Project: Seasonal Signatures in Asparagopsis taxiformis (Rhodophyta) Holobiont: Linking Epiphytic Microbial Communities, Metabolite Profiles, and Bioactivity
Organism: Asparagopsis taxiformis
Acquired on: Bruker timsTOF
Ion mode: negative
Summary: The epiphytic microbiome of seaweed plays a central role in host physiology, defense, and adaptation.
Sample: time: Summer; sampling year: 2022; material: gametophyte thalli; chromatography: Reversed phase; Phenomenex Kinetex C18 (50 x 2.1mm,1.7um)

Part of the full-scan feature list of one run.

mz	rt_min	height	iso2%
383.1750	8.06	2.0e3	-
443.3019	8.10	2.6e3	-
247.1707	8.10	1.7e3	-
432.3069	8.12	1.6e3	-
265.2177	8.14	1.8e3	-
341.2692	8.16	2.5e3	-
283.2646	8.18	1.3e3	-
298.2465	8.18	1.2e3	-
447.3686	8.20	3.2e3	-
387.3481	8.20	3.0e3	-
533.1313	8.20	2.9e3	-
531.1331	8.20	1.7e3	-
138.8753	8.20	1.4e3	-
431.3015	8.23	3.5e3	-
165.0411	8.23	2.8e3	-
367.2857	8.23	1.8e3	-
666.0594	8.25	3.9e3	-
325.2749	8.25	2.2e3	-
321.2438	8.25	1.4e3	-
364.2863	8.27	2.5e3	-
443.3735	8.27	1.3e3	-
313.2392	8.29	2.6e3	-
503.3963	8.29	1.6e3	-
443.1417	8.32	2.2e3	-
345.2829	8.34	1.6e3	-
583.5133	8.34	1.5e3	-
327.2735	8.34	1.4e3	-
579.1192	8.37	3.2e3	-
627.1056	8.37	2.5e3	-
337.2382	8.37	1.6e3	-
581.1165	8.40	2.9e3	-
457.3177	8.40	2.8e3	-
591.3535	8.42	2.5e3	-
443.1085	8.42	2.1e3	-
553.3394	8.42	2.1e3	-
229.1603	8.44	2.2e3	-
571.5126	8.46	2.9e3	-
511.3282	8.46	1.8e3	-
429.2473	8.49	2.4e3	-
469.2362	8.49	1.3e3	-
419.3152	8.51	2.0e3	-
154.9475	8.51	1.1e3	-
343.2678	8.54	2.7e3	-
472.3497	8.54	1.4e3	-
489.2689	8.54	1.3e3	-
525.3432	8.56	3.4e3	-
100.9337	8.59	1.4e3	-
271.2283	8.61	2.0e3	-
523.3003	8.61	1.8e3	-
522.3878	8.61	1.2e3	-
631.5133	8.63	1.9e3	-
387.2761	8.65	2.6e3	-
465.2242	8.65	1.5e3	-
479.3387	8.68	4.0e3	-
207.0665	8.68	2.1e3	-
144.9649	8.68	1.6e3	-
219.1395	8.71	3.2e3	-
244.8282	8.71	1.5e3	-
381.1950	8.71	1.3e3	-
429.2473	8.73	2.4e3	-
561.2754	8.73	2.3e3	-
559.2772	8.73	2.1e3	-
525.2994	8.73	1.9e3	-
425.3639	8.73	1.7e3	-
172.9580	8.73	1.5e3	-
363.1851	8.73	1.2e3	-
398.3282	8.76	4.1e3	-
691.2868	8.76	4.0e3	-
365.2187	8.76	2.1e3	-
481.3312	8.79	3.2e3	-
522.3832	8.79	2.3e3	-
439.3435	8.79	1.5e3	-
414.3228	8.82	2.1e3	-
534.3803	8.82	1.7e3	-
368.3171	8.84	2.6e3	-
469.2320	8.84	1.4e3	-
681.3212	8.87	2.7e3	-
468.2345	8.87	1.6e3	-
641.3066	8.89	1.4e3	-
294.1800	8.89	1.2e3	-
667.3066	8.89	1.1e3	-
737.1803	8.92	3.0e3	-
449.3296	8.92	2.9e3	-
739.1764	8.92	2.4e3	-
313.1916	8.95	4.3e3	-
621.4046	8.95	3.9e3	-
672.2930	8.95	3.7e3	-
355.2126	8.95	3.6e3	-
238.9125	8.95	2.7e3	-
405.0374	8.95	1.5e3	-
455.3386	8.98	4.1e3	-
485.3484	8.98	3.9e3	-
715.4181	8.98	2.4e3	-
176.9497	8.98	1.4e3	-
475.3444	9.01	3.4e3	-
683.3907	9.01	2.7e3	-
699.3870	9.01	2.4e3	-
332.2953	9.01	1.7e3	-
677.2764	9.01	1.5e3	-
305.0036	9.01	1.4e3	-
521.2200	9.01	1.3e3	-
456.2697	9.01	1.1e3	-
502.3532	9.04	3.8e3	-
411.3481	9.04	2.8e3	-
118.9261	9.04	1.3e3	-
411.1697	9.07	2.7e3	-
425.1854	9.07	2.0e3	-
517.2914	9.07	1.9e3	-
409.4053	9.07	1.6e3	-
633.5287	9.10	3.6e3	-
587.4538	9.13	3.5e3	-
591.2013	9.13	3.0e3	-
593.1991	9.13	2.3e3	-
321.2427	9.13	2.1e3	-
755.6414	9.16	3.7e3	-
349.2372	9.16	3.7e3	-
689.5227	9.16	3.4e3	-
615.2462	9.16	2.5e3	-
403.2878	9.16	1.9e3	-
517.2543	9.20	3.5e3	-
553.2274	9.20	3.2e3	-
519.2522	9.20	3.1e3	-
613.2474	9.20	1.7e3	-
747.4440	9.23	3.8e3	-
410.2661	9.23	2.9e3	-
355.2858	9.23	2.0e3	-
553.3717	9.23	2.0e3	-
603.2279	9.23	1.8e3	-
423.3485	9.29	2.9e3	-
712.4260	9.29	1.8e3	-
697.4085	9.29	1.7e3	-
391.2622	9.32	4.2e3	-
551.2950	9.32	3.9e3	-
343.1916	9.32	3.4e3	-
122.9697	9.32	3.0e3	-
437.3270	9.32	2.6e3	-
237.9159	9.32	1.6e3	-
507.2892	9.35	4.2e3	-
565.3111	9.35	4.1e3	105
543.3490	9.35	3.6e3	-
505.2894	9.35	3.5e3	-
601.2298	9.38	3.2e3	-
525.3803	9.38	3.0e3	-
299.0274	9.38	2.2e3	-
599.2320	9.38	1.7e3	-
617.2443	9.38	1.6e3	-
447.2372	9.42	3.8e3	-
507.3028	9.42	3.7e3	-
545.2793	9.42	3.7e3	-
186.9265	9.42	2.8e3	-
699.4228	9.42	2.2e3	-
127.0016	9.42	1.9e3	-
745.4286	9.42	1.6e3	-
314.8938	9.42	1.5e3	-
715.4193	9.45	2.6e3	-
411.2581	9.45	2.4e3	-
743.4151	9.45	2.2e3	-
194.9064	9.45	2.0e3	-
555.3092	9.45	1.9e3	-
555.3889	9.45	1.8e3	-
317.2493	9.45	1.8e3	-
525.2126	9.45	1.8e3	-
519.2681	9.45	1.3e3	-
521.2704	9.45	1.3e3	-
648.3115	9.45	1.1e3	-
510.2633	9.48	3.3e3	-
529.1728	9.48	2.7e3	-
612.2720	9.48	2.1e3	-
427.3069	9.51	4.3e3	-
491.3744	9.51	3.5e3	-
652.2869	9.51	3.1e3	-
701.4415	9.51	2.6e3	-
633.2193	9.51	2.5e3	-
845.3637	9.51	1.5e3	-
424.4244	9.54	2.4e3	-
418.3429	9.54	1.9e3	-
785.3406	9.54	1.5e3	-
108.9966	9.54	1.3e3	-
328.2862	9.57	3.5e3	-
649.2995	9.57	3.4e3	-
521.2851	9.57	2.1e3	-
734.3090	9.57	2.1e3	-
425.3638	9.60	4.0e3	-
535.3010	9.60	1.9e3	-
653.4285	9.64	2.1e3	-
381.3739	9.64	1.6e3	-
475.3429	9.64	1.3e3	-
531.4268	9.67	4.1e3	-
621.1924	9.67	3.7e3	-
625.5593	9.67	3.0e3	-
463.2776	9.67	1.7e3	-
435.2977	9.70	2.0e3	-
627.1882	9.70	1.5e3	-
523.3972	9.73	4.4e3	-
563.2496	9.73	2.2e3	-
478.3552	9.73	2.0e3	-
457.3692	9.76	3.3e3	-
547.2650	9.76	2.7e3	-
560.2785	9.76	2.7e3	-
549.2645	9.76	2.4e3	-
456.2702	9.76	2.3e3	-
540.2729	9.76	1.9e3	-
620.2978	9.76	1.9e3	-
523.2581	9.76	1.8e3	-
429.3375	9.76	1.7e3	-
495.3163	9.76	1.5e3	-
244.8282	9.76	1.4e3	-
505.2733	9.76	1.4e3	-
294.1794	9.76	1.3e3	-
539.2348	9.79	3.6e3	-
537.2355	9.79	2.7e3	-
525.2566	9.79	2.1e3	-
535.2869	9.79	2.0e3	-
487.2779	9.79	1.9e3	-
421.3328	9.79	1.7e3	-
600.2921	9.79	1.6e3	-
439.4157	9.79	1.3e3	-
481.3027	9.82	2.7e3	-
495.3686	9.82	2.5e3	-
448.2436	9.82	2.2e3	-
421.2815	9.82	1.9e3	-
459.3483	9.86	4.0e3	-
583.1831	9.86	1.8e3	-
468.2511	9.86	1.8e3	-
528.2696	9.86	1.8e3	-
285.1268	9.89	2.0e3	-
283.5820	9.92	3.9e3	-
283.6921	9.92	3.8e3	-
341.2229	9.92	3.2e3	-
283.8543	9.92	2.7e3	-
489.3602	9.92	1.6e3	-
487.4015	9.92	1.6e3	-
487.2707	9.92	1.1e3	-
471.4047	9.95	3.4e3	-
476.3386	9.95	2.5e3	-
429.2132	9.95	1.8e3	-
619.1580	9.95	1.4e3	-
506.3936	9.95	1.4e3	-
457.2595	9.95	1.3e3	-
513.2709	9.98	2.7e3	-
525.2732	9.98	2.6e3	-
441.3734	9.98	2.5e3	-
409.3690	9.98	2.4e3	-
535.3003	9.98	2.4e3	-
551.3154	9.98	2.0e3	-
493.3666	9.98	1.6e3	-
581.1686	9.98	1.3e3	-
477.3581	10.01	4.2e3	-
525.3086	10.01	4.0e3	-
523.3001	10.01	3.6e3	-
507.3809	10.01	3.2e3	-
549.3151	10.01	2.1e3	-
517.2655	10.01	1.9e3	-
367.3231	10.01	1.4e3	-
489.3805	10.01	1.4e3	-
647.3059	10.01	1.1e3	-
182.9888	10.04	4.2e3	-
851.5520	10.04	3.5e3	-
720.3206	10.04	1.9e3	-
687.1043	10.07	3.3e3	66
685.1064	10.07	3.0e3	-
773.4400	10.07	2.6e3	-
697.6532	10.07	2.2e3	-
421.1484	10.07	1.7e3	-
716.4207	10.07	1.2e3	-
326.2710	10.11	2.2e3	-
239.0600	10.11	1.9e3	-
647.1307	10.11	1.7e3	-
653.1263	10.11	1.6e3	-
353.3427	10.11	1.4e3	-
767.4722	10.11	1.3e3	-
832.3235	10.14	4.0e3	-
573.2352	10.14	3.1e3	-
583.2000	10.14	2.9e3	-
697.1322	10.14	1.9e3	-
465.3079	10.17	3.8e3	-
815.5439	10.17	3.7e3	44
734.3080	10.17	3.6e3	-
489.3604	10.17	3.1e3	-
587.1979	10.17	2.8e3	-
631.2032	10.17	2.8e3	-
652.5879	10.17	2.7e3	-
811.3586	10.17	2.4e3	-
809.3579	10.17	1.8e3	-
523.2387	10.17	1.5e3	-
825.5722	10.20	4.3e3	-
443.3531	10.20	3.7e3	-
555.2674	10.20	3.5e3	-
487.2638	10.20	3.3e3	-
439.3794	10.20	2.5e3	-
818.3076	10.20	2.5e3	-
489.3819	10.20	1.6e3	-
779.5710	10.20	1.3e3	-
397.3322	10.23	4.0e3	-
140.9863	10.23	3.8e3	-
381.3368	10.23	3.1e3	-
626.2709	10.23	2.5e3	-
144.9648	10.23	1.9e3	-
567.2041	10.26	3.4e3	-
629.2247	10.26	2.6e3	-
484.3052	10.26	2.2e3	-
627.2262	10.26	1.5e3	-
698.5934	10.26	1.5e3	-
295.2284	10.26	1.4e3	-
469.2287	10.26	1.3e3	-
615.2099	10.29	3.3e3	-
747.4446	10.29	2.8e3	-
603.1805	10.29	2.0e3	-
560.2776	10.29	1.7e3	-
352.2054	10.29	1.5e3	-
688.3992	10.29	1.2e3	-
613.2105	10.33	1.7e3	-
557.3057	10.33	1.6e3	-
681.3216	10.33	1.5e3	-
688.2538	10.33	1.2e3	-
695.3910	10.36	3.4e3	-
575.2312	10.36	3.1e3	-
619.2228	10.36	2.9e3	-
570.2236	10.36	2.4e3	-
131.9446	10.36	1.9e3	-
567.4630	10.36	1.8e3	-
477.2799	10.36	1.8e3	-
688.3690	10.36	1.3e3	-
507.2834	10.36	1.3e3	-
212.0752	10.36	1.2e3	-
392.3122	10.39	3.2e3	-
363.1851	10.39	2.7e3	-
751.4763	10.39	1.7e3	-
593.3274	10.39	1.5e3	-
688.4529	10.39	1.2e3	-
214.8351	10.42	4.3e3	-
478.3536	10.42	4.3e3	-
476.3387	10.42	2.7e3	-
737.4013	10.42	2.5e3	-
567.2828	10.42	1.8e3	-
579.3118	10.42	1.5e3	-
244.8275	10.42	1.4e3	-
725.4993	10.42	1.3e3	-
108.9966	10.45	3.9e3	-
709.4069	10.45	3.1e3	-
683.4222	10.45	1.5e3	-
689.4468	10.45	1.4e3	-
688.1273	10.45	1.2e3	-
297.0469	10.48	3.2e3	-
915.5984	10.48	2.7e3	-
487.4000	10.48	2.4e3	-
539.4315	10.48	1.7e3	-
433.2631	10.48	1.5e3	-
689.4318	10.48	1.5e3	-
688.1589	10.48	1.1e3	-
833.6766	10.52	2.8e3	-
323.2956	10.52	2.8e3	-
597.4884	10.52	2.8e3	-
367.2620	10.52	2.1e3	-
461.3487	10.52	2.1e3	-
809.4788	10.52	2.0e3	-
556.2689	10.52	2.0e3	-
692.5811	10.52	2.0e3	-
743.4124	10.52	1.9e3	-
688.7903	10.52	1.2e3	-
403.3247	10.55	3.6e3	-
648.3103	10.55	3.4e3	-
662.3265	10.55	2.8e3	-
785.4345	10.55	2.8e3	-
750.3035	10.55	2.5e3	-
460.3435	10.55	2.5e3	-
797.4588	10.55	2.0e3	-
487.3648	10.55	1.8e3	-
171.1030	10.55	1.7e3	-
526.3122	10.55	1.4e3	-
642.5107	10.58	2.9e3	-
769.4858	10.58	2.2e3	-
725.4042	10.58	1.7e3	-
123.9020	10.58	1.7e3	-
523.3400	10.58	1.6e3	-
628.4930	10.58	1.5e3	-
539.1935	10.61	3.8e3	-
631.2400	10.61	3.6e3	-
585.1982	10.61	3.4e3	-
615.2257	10.61	2.9e3	-
599.2146	10.61	2.5e3	-
665.4895	10.61	2.3e3	-
573.1746	10.61	2.3e3	-
615.3656	10.61	2.2e3	-
537.1950	10.61	2.1e3	-
633.2373	10.61	2.0e3	-
735.4452	10.61	1.5e3	-
154.9474	10.61	1.5e3	-
328.2856	10.64	3.8e3	-
577.1673	10.64	3.3e3	-
457.3899	10.64	2.9e3	-
345.2830	10.64	2.6e3	-
198.8976	10.64	2.5e3	-
629.2408	10.64	2.1e3	-
685.4071	10.64	1.9e3	-
525.2720	10.64	1.7e3	-
759.4424	10.67	3.6e3	-
582.4021	10.67	3.6e3	-
715.4192	10.67	3.4e3	-
726.2602	10.67	3.2e3	-
